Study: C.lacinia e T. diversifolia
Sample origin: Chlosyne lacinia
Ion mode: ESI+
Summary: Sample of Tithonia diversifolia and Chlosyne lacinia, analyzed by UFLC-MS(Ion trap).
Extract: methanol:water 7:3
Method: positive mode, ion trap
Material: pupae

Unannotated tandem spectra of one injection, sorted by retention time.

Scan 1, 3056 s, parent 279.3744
219.136;100, 149.132;95, 205.110;52, 201.130;14, 223.119;5, 173.117;5, 191.117;3, 261.273;3, 220.148;3

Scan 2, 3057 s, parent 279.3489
149.119;100, 219.135;78, 205.149;36, 201.182;13, 167.092;9, 261.211;8, 237.805;5, 223.126;4, 255.867;4

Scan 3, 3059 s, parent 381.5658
261.162;100, 243.203;47, 215.162;43, 197.210;34, 201.180;26, 225.190;24, 181.207;19, 279.182;17, 275.228;15, 233.178;15, 293.162;14, 163.173;13, 187.210;13, 217.249;13

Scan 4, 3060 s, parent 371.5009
129.161;100, 147.176;52, 259.204;19, 241.037;16, 355.197;7, 289.898;5, 329.961;3, 143.121;3, 130.117;3

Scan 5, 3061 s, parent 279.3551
149.146;100, 219.135;71, 205.147;68, 201.066;16, 191.048;4, 276.898;4, 261.211;3, 220.198;3

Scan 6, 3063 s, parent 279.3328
149.126;100, 219.132;76, 205.170;39, 201.167;11, 173.179;5, 223.122;4, 238.117;4

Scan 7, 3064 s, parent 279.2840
149.105;100, 219.133;92, 205.146;51, 201.064;6, 215.215;5, 173.096;4, 204.239;3

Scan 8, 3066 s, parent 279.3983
149.141;100, 219.095;78, 205.102;72, 201.153;11, 238.023;6, 167.078;5, 223.037;4

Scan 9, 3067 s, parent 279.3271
219.145;100, 205.103;84, 149.118;84, 201.084;9, 166.179;3

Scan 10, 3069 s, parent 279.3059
149.134;100, 219.137;50, 205.130;47, 191.074;8, 201.164;5, 187.148;4

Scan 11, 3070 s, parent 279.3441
149.123;100, 219.147;57, 205.101;38, 201.200;23, 223.200;12, 261.242;11, 175.117;3, 215.160;3

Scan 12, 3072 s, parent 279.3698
149.128;100, 219.111;77, 205.106;55, 201.048;13, 223.259;9, 201.234;9

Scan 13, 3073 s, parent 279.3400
149.127;100, 219.139;53, 205.134;36, 201.157;11, 196.180;5, 243.242;4, 261.273;4, 222.930;4, 219.790;4, 190.929;3

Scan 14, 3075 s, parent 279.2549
149.129;100, 219.139;90, 205.121;38, 201.094;14, 215.172;5, 268.055;4

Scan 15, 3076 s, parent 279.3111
149.118;100, 205.139;48, 219.150;41, 167.138;10, 201.121;10, 191.047;6, 203.148;3

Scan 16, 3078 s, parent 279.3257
149.139;100, 219.130;69, 205.108;47, 201.159;6, 190.995;3

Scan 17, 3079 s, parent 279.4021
149.117;100, 219.124;70, 205.102;42, 201.151;16, 223.182;7, 233.132;5

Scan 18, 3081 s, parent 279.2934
149.095;100, 219.153;85, 205.150;53, 201.118;3

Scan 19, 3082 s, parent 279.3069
149.137;100, 219.108;72, 205.106;40, 201.045;10, 220.179;3

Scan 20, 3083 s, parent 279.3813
149.145;100, 219.107;41, 205.198;34, 201.130;15, 187.168;4

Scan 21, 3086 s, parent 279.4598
149.144;100, 219.126;55, 205.152;28, 201.105;12, 167.135;4

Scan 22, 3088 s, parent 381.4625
243.173;100, 261.204;54, 215.185;52, 225.160;38, 197.147;35, 275.179;29, 181.179;21, 201.163;21, 199.206;19, 233.179;16, 187.165;12, 205.150;11, 161.176;10, 293.201;10

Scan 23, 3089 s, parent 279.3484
149.118;100, 219.130;73, 205.161;35, 201.075;8, 243.302;7, 215.242;3, 201.215;3

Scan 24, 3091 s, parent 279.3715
149.134;100, 219.125;48, 205.138;41, 223.135;4, 201.126;4, 233.086;4, 191.211;3

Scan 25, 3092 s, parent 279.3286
149.142;100, 219.092;55, 205.170;46, 201.111;9

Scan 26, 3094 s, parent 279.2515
149.089;100, 219.141;76, 205.138;27, 201.088;6, 270.183;4, 167.139;4, 223.117;4, 261.211;4

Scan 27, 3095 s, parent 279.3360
149.145;100, 205.156;61, 219.176;49, 201.077;22, 167.088;5, 223.135;3

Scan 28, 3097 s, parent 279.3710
149.112;100, 219.141;71, 205.158;40, 201.101;11, 223.137;9, 191.178;5, 223.272;4, 215.211;4

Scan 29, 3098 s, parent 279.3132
149.116;100, 219.122;72, 205.110;47, 201.157;12

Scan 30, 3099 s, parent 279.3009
149.099;100, 219.121;53, 205.085;34, 201.110;9, 223.126;3

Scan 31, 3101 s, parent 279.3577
149.115;100, 219.127;80, 205.139;58, 201.133;14, 204.805;8, 243.158;5, 223.132;5, 199.180;5, 263.244;4, 167.083;4

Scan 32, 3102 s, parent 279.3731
149.118;100, 205.140;50, 219.144;49, 201.161;10, 223.170;5, 233.223;3

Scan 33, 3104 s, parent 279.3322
149.117;100, 219.155;61, 205.135;49, 201.124;12, 223.180;4

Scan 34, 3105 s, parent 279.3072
149.132;100, 205.075;36, 219.092;34, 201.107;12, 191.132;7

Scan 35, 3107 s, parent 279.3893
149.117;100, 219.124;84, 205.116;84, 201.117;13, 223.168;6, 261.144;4

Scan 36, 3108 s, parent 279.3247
149.139;100, 219.132;51, 205.171;38, 191.180;6, 260.299;5, 204.778;5, 201.234;4

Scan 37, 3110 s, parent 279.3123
149.118;100, 219.136;85, 205.126;46, 215.166;5, 191.079;4, 201.087;4, 243.211;3, 222.952;3

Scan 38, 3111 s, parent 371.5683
147.178;100, 259.269;92, 241.241;28, 355.275;14, 229.179;4, 299.085;4, 256.929;3

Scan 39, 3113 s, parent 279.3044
149.132;100, 219.154;47, 205.159;42, 201.110;5, 261.216;3

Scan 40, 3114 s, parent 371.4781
129.163;100, 147.175;80, 259.299;38, 241.185;21, 240.855;11, 355.147;7, 130.898;4, 324.899;4

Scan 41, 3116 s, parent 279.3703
149.109;100, 219.163;53, 205.114;33, 201.108;18, 167.135;4, 261.133;3

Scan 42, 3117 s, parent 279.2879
149.140;100, 219.131;63, 205.127;46, 201.149;11, 261.316;6, 223.116;5, 261.091;4, 215.086;3

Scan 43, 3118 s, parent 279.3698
149.110;100, 219.100;61, 204.966;25, 205.194;16, 201.074;8, 235.267;5

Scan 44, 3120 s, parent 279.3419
149.138;100, 219.146;51, 205.177;37, 201.064;7, 243.301;5, 223.156;3

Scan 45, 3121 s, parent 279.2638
149.119;100, 219.144;62, 205.179;47, 201.081;22, 223.141;5

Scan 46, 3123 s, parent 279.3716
149.113;100, 205.094;55, 219.115;47, 201.169;5, 260.242;4, 223.141;4, 256.054;3

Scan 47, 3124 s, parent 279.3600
149.126;100, 205.117;50, 219.102;44, 201.093;7, 255.992;5, 199.148;5, 223.149;4, 234.117;3

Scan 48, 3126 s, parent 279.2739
149.146;100, 205.134;32, 219.149;32, 201.115;15, 223.139;8, 191.169;4

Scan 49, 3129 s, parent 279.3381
149.136;100, 219.151;87, 205.097;49, 201.118;11, 223.086;4, 261.149;3

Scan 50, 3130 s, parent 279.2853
149.121;100, 219.100;59, 205.148;48, 201.096;5

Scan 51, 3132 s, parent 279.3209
149.115;100, 219.128;54, 205.170;28, 201.158;8, 191.177;5, 215.180;3

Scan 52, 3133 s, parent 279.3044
149.126;100, 219.146;58, 205.139;39, 201.164;6

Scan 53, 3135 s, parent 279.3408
149.119;100, 219.128;47, 205.086;36, 205.230;5, 145.033;4

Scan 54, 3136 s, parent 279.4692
149.129;100, 205.113;66, 219.150;56, 261.151;11, 237.107;10, 201.156;5, 167.138;4

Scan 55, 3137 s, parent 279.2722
149.132;100, 219.147;65, 205.127;39, 201.121;10

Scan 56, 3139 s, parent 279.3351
149.125;100, 205.157;54, 219.133;51, 201.101;12, 223.151;5

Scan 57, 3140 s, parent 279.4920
149.138;100, 219.130;59, 205.183;37, 201.107;16, 191.181;5

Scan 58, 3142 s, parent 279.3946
149.130;100, 219.102;83, 205.163;55, 201.103;5, 191.145;4, 167.086;3

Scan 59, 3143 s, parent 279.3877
149.132;100, 219.138;78, 205.137;66, 201.153;12, 166.992;7, 261.200;6

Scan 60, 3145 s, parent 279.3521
149.126;100, 219.101;48, 205.116;42, 201.163;11, 261.161;8, 223.115;4

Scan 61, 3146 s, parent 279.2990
149.138;100, 205.096;46, 219.148;46, 201.078;7, 251.005;5, 220.092;4

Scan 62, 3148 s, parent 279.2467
149.112;100, 219.144;67, 205.162;61, 261.217;13, 201.083;10, 191.056;5, 223.169;3

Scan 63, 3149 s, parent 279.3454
149.111;100, 205.152;71, 219.112;55, 201.169;12, 223.164;7, 179.180;3

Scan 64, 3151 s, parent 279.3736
149.133;100, 219.145;59, 205.152;55, 231.273;5, 201.147;4, 225.180;3

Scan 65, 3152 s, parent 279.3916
149.124;100, 219.137;52, 205.141;43, 191.064;10, 223.211;8, 201.160;5, 237.180;5, 167.132;4, 221.148;3, 251.086;3

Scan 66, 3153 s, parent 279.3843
149.095;100, 219.122;50, 205.155;36, 201.149;10, 223.118;8, 261.258;4, 191.158;4, 260.086;3

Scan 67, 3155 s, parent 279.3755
149.096;100, 219.122;38, 205.110;36, 167.130;5, 190.961;4, 201.146;4

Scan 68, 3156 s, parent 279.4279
149.155;100, 219.133;51, 205.161;29, 201.100;9, 261.231;4, 159.148;3

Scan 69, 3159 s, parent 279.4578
149.122;100, 219.137;79, 205.156;43, 201.155;12, 223.227;8, 261.135;4

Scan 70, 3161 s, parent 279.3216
149.114;100, 219.117;54, 205.096;46, 201.119;6, 223.161;4, 169.148;4, 209.242;3, 243.263;3

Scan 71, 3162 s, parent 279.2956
149.142;100, 219.143;51, 205.118;36, 204.813;9, 201.130;8

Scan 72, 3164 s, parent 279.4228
149.151;100, 219.125;89, 205.152;63, 201.124;16, 261.212;4, 167.102;4, 197.179;4

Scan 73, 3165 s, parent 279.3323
149.134;100, 219.138;57, 205.148;38, 201.124;11, 191.151;5, 223.114;4, 261.267;4, 221.122;3

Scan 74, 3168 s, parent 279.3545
149.144;100, 219.128;67, 205.146;37, 167.154;8, 201.117;8, 215.121;8, 191.054;4, 204.214;3

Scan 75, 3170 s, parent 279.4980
149.127;100, 219.124;88, 205.147;53, 201.132;11, 223.199;7

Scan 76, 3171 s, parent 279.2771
149.124;100, 219.143;68, 205.142;36, 204.780;7, 201.138;4, 145.086;3

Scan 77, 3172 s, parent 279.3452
149.108;100, 219.187;51, 205.196;29, 201.083;13

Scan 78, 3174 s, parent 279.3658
149.139;100, 219.122;69, 205.139;50, 201.092;11, 223.259;4, 261.195;3

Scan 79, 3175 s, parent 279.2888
149.111;100, 219.142;66, 205.137;38, 201.105;9

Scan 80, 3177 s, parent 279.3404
149.130;100, 219.133;99, 205.151;51, 201.117;7, 223.157;4, 221.117;3

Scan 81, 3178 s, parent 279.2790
149.125;100, 219.124;53, 205.076;36, 167.023;4

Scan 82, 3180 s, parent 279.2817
149.140;100, 219.124;72, 205.107;47, 201.222;7, 233.179;7

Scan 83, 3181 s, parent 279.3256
149.138;100, 219.140;70, 205.153;43, 201.205;15, 223.088;7, 237.034;4, 237.279;3, 204.151;3, 223.248;3

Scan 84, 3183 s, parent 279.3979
149.129;100, 219.140;59, 205.096;47, 201.076;4

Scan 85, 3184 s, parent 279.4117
149.138;100, 205.135;63, 219.154;55, 201.052;15, 187.171;6, 167.124;5, 191.038;4, 276.930;4

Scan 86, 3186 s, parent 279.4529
149.125;100, 205.087;57, 219.129;47, 201.138;15, 223.161;9, 150.155;5, 159.086;3

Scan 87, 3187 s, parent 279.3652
149.085;100, 219.112;83, 205.137;31, 201.188;6, 223.118;4

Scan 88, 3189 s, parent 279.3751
149.077;100, 219.095;79, 205.125;37, 201.128;12, 223.194;4, 167.141;3

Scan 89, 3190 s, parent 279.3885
149.105;100, 219.136;75, 205.110;48, 201.181;17, 215.222;4, 243.273;3

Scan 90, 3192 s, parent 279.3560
149.141;100, 219.128;59, 205.151;42, 201.153;11, 204.812;11

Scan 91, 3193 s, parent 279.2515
149.116;100, 219.131;47, 205.122;33, 201.067;5, 191.148;3, 243.130;3, 167.179;3
